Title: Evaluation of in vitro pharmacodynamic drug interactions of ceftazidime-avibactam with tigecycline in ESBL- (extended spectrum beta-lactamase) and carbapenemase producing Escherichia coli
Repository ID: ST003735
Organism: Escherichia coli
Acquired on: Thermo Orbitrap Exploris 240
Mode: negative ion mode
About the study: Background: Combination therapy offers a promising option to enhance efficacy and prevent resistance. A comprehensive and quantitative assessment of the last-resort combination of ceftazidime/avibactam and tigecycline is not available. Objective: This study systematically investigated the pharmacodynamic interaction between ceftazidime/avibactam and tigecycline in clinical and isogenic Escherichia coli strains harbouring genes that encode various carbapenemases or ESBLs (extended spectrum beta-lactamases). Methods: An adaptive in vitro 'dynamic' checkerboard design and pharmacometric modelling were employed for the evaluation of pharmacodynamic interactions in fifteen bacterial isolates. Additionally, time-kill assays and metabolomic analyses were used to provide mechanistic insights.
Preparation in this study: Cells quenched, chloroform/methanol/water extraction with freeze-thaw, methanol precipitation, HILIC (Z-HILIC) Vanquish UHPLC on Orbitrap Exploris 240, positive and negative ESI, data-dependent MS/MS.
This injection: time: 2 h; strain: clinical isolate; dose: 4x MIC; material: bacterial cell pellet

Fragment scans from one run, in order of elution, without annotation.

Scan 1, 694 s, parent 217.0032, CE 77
59.0139 999
174.9929 306
217.0033 109

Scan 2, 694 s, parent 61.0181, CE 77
61.0181 999

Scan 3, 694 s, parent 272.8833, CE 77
99.9260 472
116.9287 999
138.7862 55
272.8828 102

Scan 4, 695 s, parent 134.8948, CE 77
99.9260 118
125.9893 5
134.8949 999

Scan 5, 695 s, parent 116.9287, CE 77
73.0296 21
99.9260 364
116.9288 999

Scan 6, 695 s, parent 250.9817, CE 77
81.5273 973
81.6459 854
89.1525 937
109.5564 914
189.1764 999

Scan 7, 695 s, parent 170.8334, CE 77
56.3405 981
68.2866 887
97.0251 950
106.2826 999

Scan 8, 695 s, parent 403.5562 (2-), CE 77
142.7237 999
177.0202 937
214.8393 803
413.3422 933

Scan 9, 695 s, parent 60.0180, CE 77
60.0173 999

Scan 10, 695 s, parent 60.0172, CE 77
60.0173 999

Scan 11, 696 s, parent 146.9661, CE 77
45.9935 45
61.9885 999

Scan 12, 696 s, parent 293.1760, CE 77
71.0139 77
192.1159 65
220.1472 471
221.1553 999
236.1058 704

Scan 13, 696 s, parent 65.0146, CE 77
60.7105 59
65.0147 999

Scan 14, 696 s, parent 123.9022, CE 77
44.5497 119
59.6809 107
61.5004 96
97.9262 116
123.9024 999

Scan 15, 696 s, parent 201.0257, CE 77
59.0139 999
157.0365 82
201.0262 87

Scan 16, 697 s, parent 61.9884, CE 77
45.9935 75
61.9885 999

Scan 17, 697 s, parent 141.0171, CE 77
59.0139 999

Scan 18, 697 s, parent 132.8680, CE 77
71.0141 56
97.9315 70
106.1037 59
115.0040 132
132.8680 999

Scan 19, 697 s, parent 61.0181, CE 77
61.0181 999

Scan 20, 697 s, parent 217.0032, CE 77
59.0139 999
174.9924 353
217.0036 76

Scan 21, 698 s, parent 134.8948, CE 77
43.9801 5
94.0594 5
99.9260 121
134.8949 999

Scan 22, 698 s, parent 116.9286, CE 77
73.0296 29
99.9259 361
116.9287 999

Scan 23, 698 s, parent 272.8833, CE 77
57.1874 65
89.5240 57
99.9260 414
116.9289 999
193.2846 62
272.8849 77

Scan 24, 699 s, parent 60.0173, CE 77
60.0173 999

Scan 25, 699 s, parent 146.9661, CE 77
61.9884 999

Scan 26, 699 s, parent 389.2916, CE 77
108.1291 797
247.0005 792
254.2422 999
317.1092 870

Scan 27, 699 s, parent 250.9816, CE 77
101.9581 978
223.9333 999

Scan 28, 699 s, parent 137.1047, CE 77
93.0450 190
94.9808 176
99.9259 958
137.1047 999

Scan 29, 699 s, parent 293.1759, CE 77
71.0142 89
192.1165 58
220.1471 475
221.1545 999
236.1056 639
236.1334 70

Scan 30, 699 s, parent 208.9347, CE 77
48.8116 792
65.4013 806
67.3053 999
78.3622 909
78.3680 917

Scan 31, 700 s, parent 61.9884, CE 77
45.9935 69
61.9884 999

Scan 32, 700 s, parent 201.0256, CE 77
59.0139 999
157.0366 57
201.0261 42

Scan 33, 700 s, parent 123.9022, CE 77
46.0835 78
54.1465 86
78.0724 73
123.9021 999

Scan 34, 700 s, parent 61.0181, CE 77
61.0181 999

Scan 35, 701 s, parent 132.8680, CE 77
71.0138 55
115.0040 128
129.0696 54
132.8682 999

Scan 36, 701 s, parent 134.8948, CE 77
70.0627 6
74.8881 6
99.9259 133
134.8949 999

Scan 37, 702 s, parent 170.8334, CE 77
54.6973 437
59.2397 440
135.5618 437
156.4122 480
166.0973 452
170.8333 999

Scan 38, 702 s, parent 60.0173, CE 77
60.0173 999

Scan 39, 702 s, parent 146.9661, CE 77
45.9935 44
61.9885 999

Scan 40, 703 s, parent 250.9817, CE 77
117.1085 965
142.7812 920
177.8748 999

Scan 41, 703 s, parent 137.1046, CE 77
73.0679 180
93.0462 217
99.9260 999
137.1046 997

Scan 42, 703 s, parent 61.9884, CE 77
45.9935 69
61.9884 999

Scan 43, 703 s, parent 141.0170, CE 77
59.0139 999

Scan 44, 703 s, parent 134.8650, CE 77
50.9309 43
99.9259 999
134.8662 896

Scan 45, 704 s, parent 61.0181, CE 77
61.0181 999

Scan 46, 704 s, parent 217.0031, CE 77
59.0139 999
174.9926 291
217.0038 98

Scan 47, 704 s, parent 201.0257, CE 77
59.0139 999
94.6919 41
157.0356 67

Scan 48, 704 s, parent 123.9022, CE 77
68.3495 89
70.3689 95
88.4600 106
95.6729 92
123.9026 999

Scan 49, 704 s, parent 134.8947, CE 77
65.0145 6
99.9259 113
104.0367 6
134.8949 999

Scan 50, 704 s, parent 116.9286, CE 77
73.0295 33
99.9259 364
116.9287 999

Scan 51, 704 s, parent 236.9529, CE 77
99.9259 338
100.9338 58
116.9287 999
162.9162 53
